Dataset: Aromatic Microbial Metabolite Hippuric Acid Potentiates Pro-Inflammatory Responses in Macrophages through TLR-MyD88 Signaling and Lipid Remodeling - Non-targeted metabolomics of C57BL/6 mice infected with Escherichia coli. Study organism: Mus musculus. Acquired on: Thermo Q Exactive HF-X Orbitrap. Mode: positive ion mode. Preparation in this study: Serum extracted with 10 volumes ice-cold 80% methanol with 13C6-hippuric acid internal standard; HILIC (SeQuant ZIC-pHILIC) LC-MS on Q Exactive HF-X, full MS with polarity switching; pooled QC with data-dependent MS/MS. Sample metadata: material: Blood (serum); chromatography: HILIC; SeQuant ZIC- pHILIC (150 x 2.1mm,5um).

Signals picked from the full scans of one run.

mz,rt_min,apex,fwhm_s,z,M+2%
363.261,1.70,4.0e5,16,-,-
242.510,1.70,4.0e5,11,-,-
334.187,1.70,3.9e5,25,-,-
256.264,1.70,3.9e5,26,-,-
172.170,1.70,2.9e5,36,-,-
141.128,1.70,2.9e5,29,-,-
153.055,1.70,2.6e5,16,-,-
320.171,1.70,2.4e5,11,-,-
119.050,1.70,2.4e5,10,-,-
258.171,1.70,2.2e5,11,-,-
398.239,1.70,2.0e5,11,-,-
171.102,1.72,1.1e6,30,-,-
260.150,1.72,7.0e5,20,-,-
248.150,1.72,5.2e5,25,-,-
165.128,1.72,3.6e5,30,-,-
358.369,1.72,2.8e5,20,-,-
290.197,1.72,2.7e5,25,-,-
213.186,1.72,2.6e5,30,-,-
235.134,1.72,2.3e5,9,-,-
101.060,1.74,2.0e6,32,-,-
555.365,1.74,6.7e5,16,1,-
199.133,1.74,2.6e5,30,-,-
257.139,1.74,2.5e5,25,-,-
432.281,1.74,1.9e5,14,-,-
97.065,1.76,4.0e6,27,1,-
73.065,1.76,3.2e6,27,-,-
115.076,1.76,3.1e6,30,1,-
204.124,1.76,2.2e6,12,1,-
99.044,1.76,2.1e6,25,-,-
109.065,1.76,1.8e6,26,-,-
242.176,1.76,9.3e5,14,-,-
165.092,1.76,9.1e5,26,-,-
346.223,1.76,8.5e5,23,-,-
131.071,1.76,8.1e5,21,-,-
213.113,1.76,5.4e5,24,-,-
336.202,1.76,4.5e5,20,-,-
173.118,1.76,3.7e5,27,-,-
243.123,1.76,3.3e5,25,-,-
206.139,1.76,2.1e5,18,-,-
270.280,1.76,1.9e5,15,-,-
149.118,1.78,5.1e6,23,1,-
169.086,1.78,4.7e6,20,-,-
166.144,1.78,2.0e6,25,1,-
155.107,1.78,1.6e6,30,-,-
262.166,1.78,1.5e6,18,-,-
139.076,1.78,1.2e6,32,-,-
227.128,1.78,1.1e6,24,-,-
362.760,1.78,8.5e5,15,-,-
266.160,1.78,7.6e5,15,-,-
218.139,1.78,7.6e5,19,-,-
157.086,1.78,6.6e5,29,-,-
290.160,1.78,6.4e5,19,-,-
201.113,1.78,5.6e5,21,-,-
113.096,1.78,4.4e5,42,-,-
151.076,1.78,3.9e5,30,-,-
83.049,1.78,3.2e5,36,-,-
245.139,1.78,3.1e5,20,-,-
280.176,1.78,2.5e5,18,-,-
340.197,1.78,2.2e5,9,-,-
410.239,1.78,2.1e5,18,-,-
241.108,1.78,2.1e5,15,-,-
183.102,1.80,2.8e6,20,1,-
185.118,1.80,5.5e5,34,-,-
131.107,1.80,5.3e5,25,-,-
324.202,1.80,4.9e5,15,-,-
388.255,1.80,4.7e5,18,-,-
276.145,1.80,3.9e5,30,-,-
292.176,1.80,3.9e5,21,-,-
352.197,1.80,3.5e5,19,-,-
137.060,1.80,2.7e5,26,-,-
231.123,1.80,2.4e5,16,-,-
364.197,1.80,2.4e5,15,-,-
178.059,1.80,1.5e5,7,-,-
156.112,1.82,3.0e6,12,-,-
174.149,1.82,2.9e6,16,1,-
344.229,1.82,1.3e6,12,-,-
127.076,1.82,1.0e6,35,-,-
187.097,1.82,4.8e5,26,-,-
220.119,1.82,3.0e5,19,-,-
220.155,1.82,2.2e5,12,-,-
129.055,1.82,2.2e5,41,-,-
193.144,1.82,2.0e5,81,-,-
206.176,1.82,1.8e5,9,-,-
232.191,1.82,1.7e5,24,-,-
122.097,1.83,9.3e5,16,-,-
327.202,1.83,4.3e5,17,-,-
220.110,1.83,2.9e5,11,-,-
365.208,1.83,2.4e5,18,-,-
136.076,1.83,2.3e5,6,-,-
159.102,1.83,1.7e5,12,-,-
420.260,1.85,6.2e5,11,-,-
292.213,1.85,2.1e5,11,-,-
111.044,1.87,7.7e5,34,-,-
256.131,1.87,3.2e5,10,-,-
371.328,1.87,2.8e5,8,-,-
299.259,1.87,1.8e5,16,-,-
283.176,1.89,1.4e6,12,-,-
167.071,1.89,2.9e5,34,-,-
306.182,1.89,2.2e5,7,-,-
239.149,1.91,3.6e6,9,1,-
